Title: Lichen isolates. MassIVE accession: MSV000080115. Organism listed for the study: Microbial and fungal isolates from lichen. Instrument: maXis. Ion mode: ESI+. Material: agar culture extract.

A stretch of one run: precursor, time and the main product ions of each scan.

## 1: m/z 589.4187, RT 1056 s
m/z (Th)|INTENSITY
589.4228|100
587.5468|6
587.4064|10
587.3340|7
586.5577|5
574.4539|5
572.4996|5
461.1722|6
457.0184|5
451.2245|6
445.7239|6
419.2604|7
415.2314|5
411.1451|5
361.2604|7
277.1909|6
217.1057|6
200.9478|5
175.0349|5
174.0818|6
173.0758|10
92.0876|5

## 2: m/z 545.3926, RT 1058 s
m/z (Th)|INTENSITY
545.4008|100
543.6227|5
541.8654|4
534.8688|4
533.8290|4
511.8167|5
510.8445|4
510.3138|5
502.9353|3
500.8752|4
500.3834|5
499.3440|5
478.1624|4
473.2828|4
443.2983|5
381.8884|4
344.9877|3
324.9974|4
323.8932|4
300.2826|3
300.2550|4
275.1566|4
265.9638|5
252.8755|3
233.9886|4
184.8325|4
173.0786|5
141.0493|4

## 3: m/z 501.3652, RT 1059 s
m/z (Th)|INTENSITY
499.2951|24
497.8907|27
486.2832|32
485.3444|29
480.3628|24
471.3363|26
467.3692|37
467.3228|27
456.1337|38
441.2921|42
433.3682|25
409.2141|30
399.2182|28
378.2138|25
377.2351|27
362.9307|78
356.2652|24
350.2647|25
336.9828|24
331.1441|23
329.1875|23
327.1755|25
226.9525|100
213.1616|25
213.0860|28
183.9595|37
174.9480|27
133.0945|31

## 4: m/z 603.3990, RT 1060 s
m/z (Th)|INTENSITY
603.4063|100
601.4725|10
582.4527|4
557.4176|4
543.5019|5
539.3199|5
534.2473|5
501.4186|4
487.3194|4
466.3971|4
444.2541|4
426.3486|5
402.9570|4
401.9455|5
351.3047|4
340.2534|4
331.2200|5
329.8341|4
316.1241|4
270.2035|5
264.9292|5
251.2070|5
237.1902|5
226.9468|5
190.9352|4
187.0942|4
173.0733|4
117.0921|4

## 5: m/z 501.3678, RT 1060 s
m/z (Th)|INTENSITY
501.3742|100
499.3784|6
499.2646|3
498.4503|4
489.2722|3
467.3518|4
467.2959|4
459.3316|4
442.3143|4
441.2947|4
414.2138|3
409.2986|4
397.1725|4
395.2194|4
389.9821|4
365.1902|4
362.9245|4
347.9737|4
338.2711|3
326.2616|4
312.2504|4
228.9286|4
226.9490|14
196.9835|3
184.9001|3
171.1124|4
158.9662|5
140.9523|4

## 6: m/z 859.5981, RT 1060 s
m/z (Th)|INTENSITY
857.5211|11
845.0009|7
810.9769|7
804.7258|7
723.5128|7
643.2068|6
516.2117|8
487.2711|11
469.9198|6
443.3095|6
442.2940|24
441.3767|6
441.2953|100
441.0715|10
440.9712|9
430.9062|8
402.2820|6
399.2115|7
263.1020|8
253.8639|9
242.9230|6
235.2049|7
226.9604|6
195.1247|8
172.0092|7
166.1320|9
160.9700|8
52.9158|7

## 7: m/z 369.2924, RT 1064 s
m/z (Th)|INTENSITY
369.2962|100
367.3579|3
367.2778|4
367.2368|3
358.9038|3
351.2900|3
342.3460|4
329.2340|4
306.9763|3
305.1656|4
303.9707|3
301.2182|5
298.9942|3
285.1272|4
271.1304|3
262.7988|4
259.1141|5
252.8630|3
243.0783|5
237.8714|4
213.2256|3
187.1915|4
186.1310|3

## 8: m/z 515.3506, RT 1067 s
m/z (Th)|INTENSITY
515.3531|100
513.6522|7
513.3861|12
513.3135|8
513.2057|7
512.3584|7
512.3030|19
498.4872|7
483.4531|9
471.7912|7
469.3604|6
452.7701|8
449.0971|8
398.3566|10
391.2538|7
333.7942|6
243.9484|8
239.9886|7
226.9532|8

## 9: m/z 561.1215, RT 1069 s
m/z (Th)|INTENSITY
561.1296|45
559.5085|5
559.3782|34
559.1333|100
557.8875|5
553.9102|4
545.2825|4
517.3176|5
485.4380|5
460.3576|4
425.1346|4
423.2776|5
421.8946|6
395.9057|4
356.9091|6
351.1642|5
303.2745|6
294.9443|5
257.8892|5
226.9427|4
185.0686|7
158.9718|4

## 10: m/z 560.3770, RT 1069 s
m/z (Th)|INTENSITY
560.3837|58
558.4773|42
558.4131|52
558.3716|60
557.4150|95
523.0648|63
501.4205|58
501.3625|84
475.3651|56
454.3304|74
420.2813|74
371.2566|79
361.1216|63
352.8858|76
329.3295|76
299.1155|73
253.1645|61
237.1083|100
232.9797|69
203.0673|79
158.9653|94
151.1429|94

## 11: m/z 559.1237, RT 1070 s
m/z (Th)|INTENSITY
559.1284|100
557.3323|3
555.8451|5
548.2924|5
548.2551|5
543.5118|3
527.2871|4
521.9669|3
516.2802|3
506.7728|4
489.8849|3
487.0300|4
472.1234|3
463.7321|4
437.1972|3
434.0773|3
418.9755|3
406.2644|3
387.1890|3
375.0659|3
291.2293|3
284.9861|4
249.1013|3
226.9576|3
216.9240|3
208.8970|4
175.0350|4
123.1166|4

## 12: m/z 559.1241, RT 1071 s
m/z (Th)|INTENSITY
559.1296|100
557.3124|2
557.1545|2
543.7665|2
532.0644|2
531.5870|2
505.2724|2
505.1024|3
504.8206|2
491.3790|2
489.8095|2
448.8514|2
448.4677|2
431.9811|2
427.4756|2
420.7533|2
392.2337|2
373.0792|2
352.8883|2
350.0784|1
324.1045|2
317.8890|2
301.1454|2
235.1226|2
217.1026|2
216.9121|2
197.0590|2
156.9699|2

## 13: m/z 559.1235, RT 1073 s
m/z (Th)|INTENSITY
559.1314|100
557.4199|5
557.3627|3
556.2991|3
555.8644|3
555.8221|3
542.3297|3
513.9135|3
513.2956|4
512.2905|4
497.6828|3
496.8839|4
488.9122|4
467.8607|4
462.2549|4
455.0341|4
453.9564|3
445.8212|5
357.1379|3
320.8704|4
301.2565|3
299.2493|3
271.9901|4
243.1748|4
238.8366|3
202.1038|5
131.0657|3
73.9539|4

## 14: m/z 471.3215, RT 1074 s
m/z (Th)|INTENSITY
471.3282|100
469.4121|4
469.3350|13
469.2911|5
468.3036|5
467.8050|5
465.3329|4
461.2331|5
451.1663|4
444.1756|4
441.2948|5
439.2687|4
435.3604|4
393.9355|4
382.6831|4
362.8064|4
359.7232|4
351.1116|4
350.1948|4
337.1357|7
293.1589|4
265.9651|18
226.9570|8
225.0878|4
221.1366|5
171.0686|4
163.1444|4
158.9641|4

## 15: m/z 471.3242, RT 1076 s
m/z (Th)|INTENSITY
471.3283|100
469.3274|14
469.1057|6
468.7824|11
437.7888|9
385.1086|7
325.3461|7
317.2760|7
311.9276|6
265.9607|8
213.1678|7
172.1140|8
161.9694|8

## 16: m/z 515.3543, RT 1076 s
m/z (Th)|INTENSITY
513.3582|38
513.2919|57
512.9935|47
512.8402|62
512.3530|78
511.8536|68
477.3192|47
470.3653|47
461.3183|60
450.7518|49
447.4070|49
428.3451|47
408.3215|51
407.2910|58
312.9267|68
311.0388|45
271.7997|56
265.9643|65
250.1676|47
248.2196|47
226.9548|100
221.1728|45
181.0585|48
149.0504|65
130.1581|52
129.9833|64

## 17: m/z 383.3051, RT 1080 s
m/z (Th)|INTENSITY
381.2830|45
381.1994|47
367.3390|100
363.3979|94
363.2803|61
353.2668|87
345.1215|68
343.1756|65
341.2246|81
339.1464|58
269.3052|74
269.1549|86
265.2507|66
249.9568|69
241.1894|60
231.2146|82
231.1722|63
217.1002|73
177.1270|66
151.1501|65
127.1466|73
72.1033|73

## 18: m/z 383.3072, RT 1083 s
m/z (Th)|INTENSITY
383.3115|100
381.2145|4
368.7244|5
359.7559|5
339.1636|4
317.1085|4
316.9703|6
313.0280|5
308.8759|4
285.6984|3
183.9350|4
183.1718|4
135.0463|3

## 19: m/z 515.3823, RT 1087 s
m/z (Th)|INTENSITY
515.3898|100
513.4112|10
513.2777|7
496.3562|8
495.3900|7
491.1551|7
472.2754|8
451.3818|7
425.3270|8
425.2162|7
415.0416|9
409.2996|7
396.3370|10
392.0020|7
379.2488|8
377.2088|8
321.9803|8
303.7457|9
296.1449|11
235.1322|8
232.9642|8
223.0587|9
166.9852|7
151.9660|9
137.1295|7
137.0293|11
136.0757|7
132.9570|7

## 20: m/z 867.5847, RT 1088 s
m/z (Th)|INTENSITY
867.5957|100
864.9648|10
809.8174|9
675.4292|11
603.5128|9
557.3344|12
499.4829|8
493.1819|10
487.2986|9
481.3546|9
460.3699|9
455.3187|14
450.3663|11
449.3121|10
447.3609|9
443.3034|9
441.2766|15
434.7375|11
362.2909|8
329.1990|10
314.3227|10
301.2140|11
237.0712|8
227.9605|9
184.8734|9
173.0763|9
165.1180|8
116.0716|11

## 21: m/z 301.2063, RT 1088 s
m/z (Th)|INTENSITY
301.2081|100
299.3105|7
299.1480|9
284.2873|7
284.1664|7
283.1876|9
258.2463|12
240.2284|7
239.2391|6
213.1818|6
202.8737|7
171.0889|6
103.0700|7

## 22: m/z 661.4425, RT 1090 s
m/z (Th)|INTENSITY
661.4426|100
659.4716|15
658.9169|11
654.4374|13
614.5048|10
569.4895|12
534.7358|10
505.4578|11
439.2129|12
438.2009|10
421.1826|11
413.7122|11
408.3051|10
383.3058|10
371.1504|10
334.2448|11
316.1529|13
311.0632|12
301.2162|12
261.1109|10
260.9437|12
243.9170|10
236.1770|11
217.0932|16
160.9399|10
109.1216|13
76.9167|11
64.0324|15

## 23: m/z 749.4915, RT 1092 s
m/z (Th)|INTENSITY
749.4993|100
745.8882|7
745.6979|6
679.9381|5
649.4080|5
616.2642|5
582.2534|6
577.4700|6
557.2836|6
556.7480|5
502.4284|6
493.3020|5
492.2505|6
487.0533|7
444.2643|5
441.3047|8
415.2328|6
384.7422|6
365.2030|5
342.2476|5
320.8746|5
302.2079|5
269.1031|5
265.9518|6
217.0976|5
185.8819|5
184.8954|5
125.1326|5

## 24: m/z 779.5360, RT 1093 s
m/z (Th)|INTENSITY
777.8884|60
777.5258|78
775.5497|88
743.5471|76
650.4127|58
603.5089|70
575.4907|61
464.8828|81
441.3071|100
377.1283|58
357.0709|64
345.1110|64
339.2606|81
315.8990|73
305.1110|72
239.9734|69
236.9981|64
227.1502|66
226.9491|61
207.1006|60
203.0589|63
191.1781|75
184.9820|60
175.0619|60
171.9786|90
164.1045|78
163.1091|72
155.0661|79

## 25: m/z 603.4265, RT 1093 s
m/z (Th)|INTENSITY
601.4673|100
601.4226|46
600.4216|32
587.6111|33
587.0419|34
574.5895|43
551.7670|38
541.3346|40
521.3047|32
505.2967|41
482.6881|37
447.9174|36
429.8715|32
406.2295|38
405.9247|31
401.9484|47
397.2654|38
387.3781|43
353.1364|37
317.9789|31
305.3192|31
303.1844|33
281.8205|38
242.8464|37
241.0415|33
186.1209|40
159.0848|40
156.0939|63

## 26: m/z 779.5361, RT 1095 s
m/z (Th)|INTENSITY
779.5475|100
777.5520|4
775.4938|3
772.0241|3
748.2635|3
742.9590|3
728.9795|3
723.6957|3
712.9149|3
657.1847|3
627.0013|3
612.9170|3
609.1581|3
591.7129|3
575.4789|3
506.8356|4
485.3623|3
485.3053|3
401.9353|3
373.1104|3
365.8870|3
365.2477|3
363.2433|3
263.1217|3
226.9450|3
221.2281|3
213.9413|3
212.2068|3

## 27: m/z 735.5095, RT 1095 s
m/z (Th)|INTENSITY
735.5203|100
732.7137|7
714.7070|5
713.7017|6
666.8792|6
613.5923|7
590.5160|6
578.6744|6
535.1501|6
523.4232|6
506.4100|6
483.3430|7
461.3264|5
459.8143|6
444.2547|6
430.0973|6
413.2022|5
401.3609|6
349.2860|6
308.3065|6
301.1458|5
235.1778|5
232.9731|7
228.9530|7
217.0970|6
177.1321|5
154.1253|7
90.9775|8

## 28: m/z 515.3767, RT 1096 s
m/z (Th)|INTENSITY
513.3158|88
512.8263|90
512.3080|92
503.1154|96
499.9629|86
478.2193|90
470.3563|96
469.3123|92
450.8951|90
446.1277|92
434.1064|94
430.2913|82
404.3046|84
384.8115|98
378.9422|92
359.8699|90
321.1840|90
278.2393|80
257.0933|78
243.9481|88
226.9495|96
226.0769|88
202.0782|100
191.1033|98
183.8112|88
170.0883|94
158.9739|86
136.0755|96

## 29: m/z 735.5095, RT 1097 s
m/z (Th)|INTENSITY
735.5197|100
733.5397|6
724.8209|3
695.2231|3
664.4390|3
616.3171|3
605.4600|3
604.3634|3
591.5195|3
503.0911|3
501.3660|3
468.8512|3
456.3724|3
441.2963|3
401.3013|3
387.9454|3
356.2055|3
350.2801|3
329.4046|4
304.9677|3
285.0165|4
261.1528|3
232.9762|3
164.9440|4
159.9391|4
157.1148|3
141.1275|3
131.0679|3

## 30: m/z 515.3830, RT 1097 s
m/z (Th)|INTENSITY
515.3868|100
513.7103|8
513.1240|8
503.1056|10
480.6514|8
474.8956|8
472.3529|10
471.3239|8
464.3840|10
446.2750|9
375.2126|10
362.9311|8
309.9059|8
282.0572|9
281.0509|9
276.9924|8
243.9374|9
242.9171|9
230.0990|9
230.0779|8
228.7694|9
226.9527|15
219.0812|10
212.0764|13
207.0257|8
169.1008|9
167.0468|11
107.9671|10

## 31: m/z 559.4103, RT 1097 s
m/z (Th)|INTENSITY
559.4085|100
557.4512|24
557.3668|8
557.0908|47
556.8359|9
555.8501|9
515.6113|8
494.2296|10
493.3141|8
492.9384|8
394.2986|8
360.2364|8
353.1094|9
352.2945|13
351.1560|7
318.0030|8
301.2223|7
294.0453|7
282.2745|8
224.1210|10
223.9751|9
218.9176|8
195.1695|11
189.1274|9
172.9846|8
158.9589|8

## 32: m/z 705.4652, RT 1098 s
m/z (Th)|INTENSITY
705.4725|100
703.6096|5
703.4769|5
702.7592|5
702.4532|4
701.5251|6
574.0020|4
572.8867|4
567.0514|4
564.5057|11
563.4965|23
541.0421|4
537.0633|5
518.8392|6
517.5162|5
431.2957|4
423.2648|5
407.8995|4
366.3445|5
344.2679|4
235.2025|5
232.9825|4
192.1230|4
162.9284|4
158.9641|8
132.9846|4
124.0106|4
107.9667|5

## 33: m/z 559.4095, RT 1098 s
m/z (Th)|INTENSITY
559.4158|100
557.5059|8
557.4351|12
557.4227|17
557.0922|9
556.5718|6
556.3716|7
556.3011|7
555.8506|9
518.9572|7
503.3025|7
478.6858|9
472.2322|8
447.2557|7
434.1111|8
425.2695|7
373.8878|7
371.3943|8
359.8703|7
301.2103|6
298.0524|7
272.9792|12
266.9586|8
264.7129|11
256.7491|7
238.0192|7
217.1090|10
135.0051|10

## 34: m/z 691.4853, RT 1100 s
m/z (Th)|INTENSITY
691.4952|100
689.5077|4
687.4575|2
678.5056|3
627.5898|2
623.2798|3
621.4283|3
601.2316|2
545.7934|2
534.6537|2
532.3459|2
483.8864|2
473.9077|3
466.2952|2
424.2687|3
411.2768|3
409.2514|2
397.2490|3
394.9910|3
350.1426|2
344.2089|2
265.2423|4
248.2386|2
177.1404|3
163.1470|2
110.1012|2
110.0323|2
59.9352|2

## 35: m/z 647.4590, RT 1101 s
m/z (Th)|INTENSITY
647.4679|100
645.4910|13
643.8701|8
627.0421|6
615.8089|6
615.5175|6
615.3892|6
611.8343|10
611.0075|7
584.3389|6
563.3890|7
561.2415|7
545.3425|8
509.4521|7
497.2747|7
468.7526|8
461.3442|9
430.9032|7
414.1906|7
401.9599|8
341.3640|9
295.2585|7
266.1787|7
258.1700|9
257.1288|11
217.0856|8
173.0895|6
123.1234|10

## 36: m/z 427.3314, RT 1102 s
m/z (Th)|INTENSITY
425.3719|67
425.3416|38
425.2737|47
423.0757|61
407.9309|65
391.0483|51
387.2163|49
385.1237|46
384.0425|44
341.2310|56
335.8185|57
327.2261|100
311.3193|65
309.2053|70
303.1592|58
289.0493|67
264.7286|60
249.2614|48
246.2788|51
232.9152|53
226.9467|52
205.1368|71
195.9710|54
193.0867|46
169.0360|49
167.0956|56
165.0896|53
158.9588|46

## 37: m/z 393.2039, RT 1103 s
m/z (Th)|INTENSITY
393.2076|100
391.2766|6
390.3024|9
390.2222|8
353.2325|5
328.2278|9
327.2248|11
319.6767|5
311.1508|5
304.9883|5
289.2592|7
247.1667|6
226.9455|5
214.1771|5
201.1229|7
149.0235|5
129.9922|6

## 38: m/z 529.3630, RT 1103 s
m/z (Th)|INTENSITY
529.3679|100
527.3865|10
527.3503|6
527.3144|7
526.5651|7
526.3048|8
513.3400|8
476.9012|10
444.2461|8
419.1220|7
413.1777|8
399.3058|7
347.2058|10
329.2382|10
305.1934|8
299.1491|8
291.8750|7
277.0187|7
271.2353|10
268.1139|9
226.9567|9
212.0762|8
167.1213|10
148.1186|9
121.0953|8

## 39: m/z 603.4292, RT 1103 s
m/z (Th)|INTENSITY
601.5624|30
601.4702|100
601.2939|29
601.1622|29
600.5035|31
600.4450|29
596.9580|40
587.4066|34
585.4208|32
567.1594|31
557.2348|32
499.9849|35
464.2593|39
402.9493|35
371.2325|32
321.1945|31
317.8218|29
316.9743|33
299.2627|29
248.7432|37
247.8650|32
244.9344|29
241.0994|38
197.1122|32
186.1256|32
184.9083|35
173.0778|66
107.9955|50

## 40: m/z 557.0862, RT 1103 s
m/z (Th)|INTENSITY
557.0930|100
555.3672|21
554.8638|24
554.8083|25
552.7334|20
542.0139|22
539.0846|26
537.1638|19
532.6985|20
530.6700|31
513.2769|21
512.2403|19
501.4057|23
454.0449|20
441.2866|21
434.6580|23
432.1262|23
425.7779|21
359.6508|25
347.1836|22
336.7602|21
335.0311|19
271.0845|19
233.0185|20
227.0775|25
141.1013|18
136.1149|21
128.9482|20

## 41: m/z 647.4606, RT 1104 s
m/z (Th)|INTENSITY
647.4686|100
645.7847|1
645.5295|1
645.4832|1
644.5604|1
639.5029|1
613.3655|1
583.1022|1
577.4709|1
574.8981|1
564.2436|1
556.4038|1
523.0908|1
511.9262|1
485.0774|1
379.2252|1
358.2105|1
352.7130|1
335.2207|1
330.3300|1
304.9885|1
301.1334|1
228.0895|1
215.1483|1
186.1148|1
177.1639|1
161.0965|1
137.1014|1

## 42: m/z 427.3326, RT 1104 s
m/z (Th)|INTENSITY
427.3378|100
425.3547|11
425.2854|12
409.3555|6
400.2731|6
390.2696|6
372.1607|6
315.2723|6
298.3098|7
251.1758|6
226.9539|12
194.0837|7
182.0990|8
174.9324|6
151.9683|6
138.0258|7
125.0344|5
109.9945|8

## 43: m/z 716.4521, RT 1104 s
m/z (Th)|INTENSITY
716.4564|100
713.9774|15
699.5435|9
651.8991|10
649.4634|16
647.4634|27
634.8956|9
611.9664|12
600.5331|10
497.2776|31
482.4333|12
471.9117|12
464.0323|9
441.3005|26
435.1854|9
411.2544|9
357.2054|11
307.0497|14
301.1370|16
299.1630|10
288.1737|10
265.2504|9
261.1206|11
226.9554|11
197.9684|9
153.0892|9
149.0989|14
97.1031|14

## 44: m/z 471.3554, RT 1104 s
m/z (Th)|INTENSITY
471.3613|100
469.5107|5
469.4072|9
469.3731|9
469.3005|5
469.0735|5
468.1187|6
464.6928|6
456.4658|6
440.3785|5
403.6731|6
401.1696|4
386.9698|6
371.2558|5
350.2725|5
336.8371|7
293.0972|4
283.1638|5
271.9243|6
270.0997|4
265.9559|6
223.0466|5
196.9726|5
190.9025|5
171.0293|5

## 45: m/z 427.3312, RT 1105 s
m/z (Th)|INTENSITY
427.3366|100
425.3669|12
425.2821|6
424.7815|4
424.2976|4
423.1176|5
385.2454|5
385.1682|3
384.9567|4
374.1229|5
371.3485|7
259.0603|4
227.9070|4
226.9490|11
207.8229|4
203.2261|5
173.0896|6
161.1372|5
119.8503|4

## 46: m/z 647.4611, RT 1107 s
m/z (Th)|INTENSITY
647.4672|100
645.5677|2
645.4784|4
644.4495|2
627.4943|2
624.4218|2
587.4547|2
585.3532|2
580.2215|2
541.5226|2
493.7646|2
449.2438|2
431.4643|2
421.7216|2
376.8757|2
311.9306|2
293.2094|2
293.1685|2
267.1238|2
265.1205|2
218.1098|2
217.1019|2
216.7890|2
173.0760|4
163.1542|2
158.9662|2
137.1246|2
95.0913|2

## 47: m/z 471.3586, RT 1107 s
m/z (Th)|INTENSITY
471.3628|100
469.3874|11
469.3176|6
468.2719|4
467.7781|5
454.4392|5
452.3033|5
445.0308|5
429.2800|7
428.2703|5
420.3294|4
402.0148|6
341.8341|5
337.7396|5
337.1400|6
330.1705|5
265.9671|10
177.0419|7
152.0712|6
140.9524|4
107.8590|6

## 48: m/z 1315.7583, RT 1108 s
m/z (Th)|INTENSITY
1315.7723|100
1313.8004|2
1312.9023|3
1311.8109|3
1308.1564|3
1298.8503|3
1287.5914|3
1245.1447|3
1182.4969|3
1172.0823|3
1147.7808|3
1139.7502|3
1126.3907|3
1088.5837|3
994.6976|3
829.2262|3
748.4679|5
719.5425|4
715.5935|3
652.5627|3
469.9232|3
294.9665|3
289.1667|3
275.1470|3
261.1372|3

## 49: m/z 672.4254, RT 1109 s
m/z (Th)|INTENSITY
672.4299|100
670.5691|14
670.4512|16
669.9272|10
669.6533|9
669.5532|10
669.3246|9
634.4728|9
603.4392|18
561.7528|11
561.2576|12
543.0879|9
539.9059|9
465.4380|9
457.9410|10
440.3436|12
419.2309|9
411.2530|9
411.0391|9
406.2471|10
397.1479|10
344.9019|11
331.7194|11
289.1669|10
217.1013|11
177.1119|10
163.1487|10
136.0356|9

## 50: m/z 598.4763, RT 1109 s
m/z (Th)|INTENSITY
598.4740|52
595.5016|57
595.3798|43
581.4515|100
563.3626|37
559.8721|49
529.3671|37
528.8680|42
519.8121|38
490.5703|45
475.2843|37
472.7233|36
461.3335|37
398.9428|36
387.2347|38
371.2353|48
347.2642|49
312.2885|41
305.2412|38
301.1241|43
264.2197|38
247.0784|41
241.2038|51
227.1728|37
227.0229|36
163.0293|36
145.9893|61
106.0822|40

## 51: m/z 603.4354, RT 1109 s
m/z (Th)|INTENSITY
601.8744|34
601.5284|66
601.4716|50
600.5546|32
600.4303|45
594.9562|41
588.0774|30
572.9095|34
557.2396|30
542.8947|32
525.0590|31
501.8961|33
499.1086|29
484.1658|32
463.4663|32
458.0532|31
419.4481|31
398.8804|29
328.1845|30
306.0181|29
289.0324|29
218.1158|39
211.0948|33
197.9767|36
195.7927|29
173.0788|100
151.1474|31
136.1150|32
